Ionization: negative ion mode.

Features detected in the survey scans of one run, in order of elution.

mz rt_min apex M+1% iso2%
886.186 2.74 2.0e0 - -
162.984 2.75 9.8e0 - -
146.942 2.76 8.8e0 - -
138.056 2.77 2.9e1 - -
241.076 2.77 9.1e0 - -
121.031 2.77 8.1e0 - -
218.868 2.77 6.1e0 - -
103.919 2.78 1.3e1 - -
178.977 2.78 6.1e0 - -
614.109 2.78 3.0e0 - -
101.936 2.78 3.0e0 - -
536.114 2.79 4.1e0 - -
497.025 2.79 3.0e0 - -
116.928 2.80 2.6e1 - -
206.972 2.80 1.2e1 - -
262.865 2.80 4.1e0 - -
183.016 2.82 1.7e1 - -
278.977 2.82 1.0e1 - -
117.055 2.82 9.1e0 - -
101.026 2.82 3.0e0 - -
572.078 2.83 3.0e1 - -
359.008 2.83 2.0e1 - -
329.086 2.83 1.3e1 - -
833.302 2.84 8.9e0 - -
158.941 2.84 5.3e0 - -
134.865 2.85 7.5e0 - -
422.028 2.86 1.8e1 - -
152.903 2.86 1.4e1 - -
146.938 2.86 1.0e1 - -
459.044 2.87 5.1e0 - -
727.177 2.88 8.0e0 - -
360.034 2.90 4.1e0 - -
134.990 2.91 1.2e1 - -
217.862 2.91 3.0e0 - -
675.100 2.93 1.2e1 - -
103.925 2.93 7.1e0 - -
207.919 2.94 4.1e0 - -
102.952 2.96 2.0e1 - -
206.973 2.97 1.3e1 - -
158.974 2.99 2.0e1 - -
178.847 3.00 4.1e0 - -
570.084 3.00 3.0e0 - -
524.937 3.00 2.0e0 - -
116.928 3.01 2.1e1 - -
183.018 3.01 1.2e1 - -
538.064 3.02 6.1e0 - -
476.148 3.02 3.0e0 - -
517.157 3.03 2.5e1 - -
422.029 3.03 1.3e1 - -
103.923 3.03 1.2e1 - -
1155.454 3.03 6.1e0 - -
278.849 3.03 3.0e0 - -
644.102 3.04 7.1e0 - -
104.928 3.04 3.0e0 - -
102.948 3.05 2.0e1 - -
148.903 3.05 2.0e0 - -
134.988 3.06 1.2e1 - -
146.946 3.06 9.7e0 - -
128.929 3.06 5.1e0 - -
188.856 3.08 3.0e0 - -
119.002 3.09 6.1e0 - -
101.941 3.09 4.6e0 - -
579.012 3.09 4.1e0 - -
123.899 3.09 4.1e0 - -
112.985 3.11 3.0e0 - -
146.940 3.13 1.0e1 - -
162.894 3.13 3.0e0 - -
102.952 3.15 1.6e1 - -
173.869 3.17 7.1e0 - -
183.016 3.20 1.1e1 - -
134.983 3.20 6.6e0 - -
425.985 3.20 3.0e0 - -
101.940 3.21 8.5e0 - -
191.039 3.22 1.3e1 - -
430.136 3.23 6.5e0 - -
229.018 3.23 5.1e0 - -
629.196 3.23 3.0e0 - -
174.874 3.24 5.1e0 - -
134.869 3.26 4.3e0 - -
165.903 3.27 3.0e0 - -
445.209 3.27 3.0e0 - -
134.985 3.28 1.3e1 - -
117.926 3.28 1.0e1 - -
178.982 3.28 8.8e0 - -
388.075 3.29 2.2e1 - -
162.984 3.29 1.0e1 - -
713.236 3.30 2.6e1 - -
173.875 3.31 9.1e0 - -
118.996 3.32 6.1e0 - -
102.951 3.34 1.8e1 - -
134.989 3.36 9.1e0 - -
562.070 3.37 2.9e1 - -
966.126 3.39 3.1e1 - -
152.900 3.39 2.8e1 - -
643.988 3.39 1.4e1 - -
465.057 3.40 3.0e1 - -
448.396 3.40 2.0e1 - -
461.039 3.41 3.3e1 - -
168.891 3.41 9.1e0 - -
345.911 3.42 3.3e1 - -
116.929 3.42 3.1e1 - -
489.025 3.42 2.9e1 - -
547.984 3.42 2.9e1 - -
722.015 3.42 1.1e1 - -
517.019 3.42 3.1e1 - -
152.896 3.42 2.6e1 - -
511.022 3.42 1.5e1 - -
306.978 3.42 1.2e1 - -
397.994 3.44 2.0e1 - -
159.891 3.47 3.0e0 - -
784.147 3.48 1.8e1 - -
430.147 3.48 4.1e0 - -
611.149 3.49 1.2e1 - -
102.948 3.50 1.9e1 - -
160.042 3.51 3.1e1 - -
134.987 3.51 1.2e1 - -
463.056 3.52 3.2e1 - -
429.143 3.53 2.9e1 - -
1216.918 3.55 1.1e1 - -
771.230 3.55 8.1e0 - -
455.093 3.56 3.0e1 - -
146.939 3.58 9.1e0 - -
100.932 3.60 3.0e0 - -
183.017 3.61 1.8e1 - -
162.983 3.61 1.4e1 - -
1376.480 3.61 9.1e0 - -
190.930 3.61 5.5e0 - -
103.921 3.64 1.3e1 - -
422.018 3.64 6.1e0 - -
152.902 3.64 5.9e0 - -
299.084 3.69 2.5e1 - -
115.922 3.70 1.0e1 - -
492.104 3.70 2.7e1 - -
102.949 3.70 2.5e1 - -
451.045 3.71 1.5e1 - -
146.941 3.71 1.1e1 - -
206.977 3.72 1.5e1 - -
134.984 3.72 8.1e0 - -
422.013 3.72 5.1e0 - -
623.144 3.74 7.1e0 - -
132.872 3.74 5.1e0 - -
161.045 3.75 1.2e1 - -
404.002 3.77 7.1e0 - -
173.873 3.79 7.1e0 - -
492.098 3.82 2.1e1 - -
225.062 3.83 1.8e1 - -
991.229 3.83 9.1e0 - -
537.201 3.83 5.1e0 - -
814.232 3.84 2.6e1 - -
535.039 3.84 2.4e1 - -
237.075 3.84 2.2e1 - -
113.027 3.84 1.7e1 - -
384.917 3.84 1.6e1 - -
195.032 3.84 1.1e1 - -
162.986 3.84 9.1e0 - -
785.148 3.84 8.1e0 - -
839.160 3.85 3.0e1 - -
443.059 3.85 2.5e1 - -
423.092 3.85 2.5e1 - -
921.136 3.85 7.1e0 - -
922.121 3.86 2.2e1 - -
510.984 3.86 1.4e1 - -
891.159 3.86 8.3e0 - -
513.978 3.86 6.1e0 - -
115.921 3.86 1.4e1 - -
441.040 3.86 1.1e1 - -
134.992 3.87 6.1e0 - -
574.062 3.88 8.9e0 - -
134.985 3.89 1.0e1 - -
531.056 3.92 1.4e1 - -
152.894 3.92 2.4e1 - -
855.147 3.92 1.4e1 - -
863.182 3.93 2.7e1 - -
557.026 3.93 2.3e1 - -
161.042 3.93 4.1e0 - -
495.050 3.94 3.1e1 - -
927.140 3.94 1.1e1 - -
853.156 3.94 9.1e0 - -
117.927 3.97 7.1e0 - -
537.002 3.98 2.5e1 - -
818.184 3.98 2.4e1 - -
857.131 3.99 2.4e1 - -
584.964 3.99 9.1e0 - -
115.917 4.01 1.4e1 - -
836.371 4.02 3.1e1 - -
813.313 4.02 1.8e1 - -
530.108 4.03 1.7e1 - -
1255.328 4.03 1.1e1 - -
1007.348 4.03 1.0e1 - -
492.109 4.03 3.0e1 - -
195.064 4.04 2.6e1 - -
178.981 4.04 8.1e0 - -
537.061 4.05 4.1e0 - -
992.361 4.06 1.8e1 - -
162.888 4.06 5.1e0 - -
639.090 4.06 4.1e0 - -
879.323 4.07 1.9e1 - -
925.348 4.07 7.8e0 - -
146.948 4.08 6.4e0 - -
162.983 4.08 1.6e1 - -
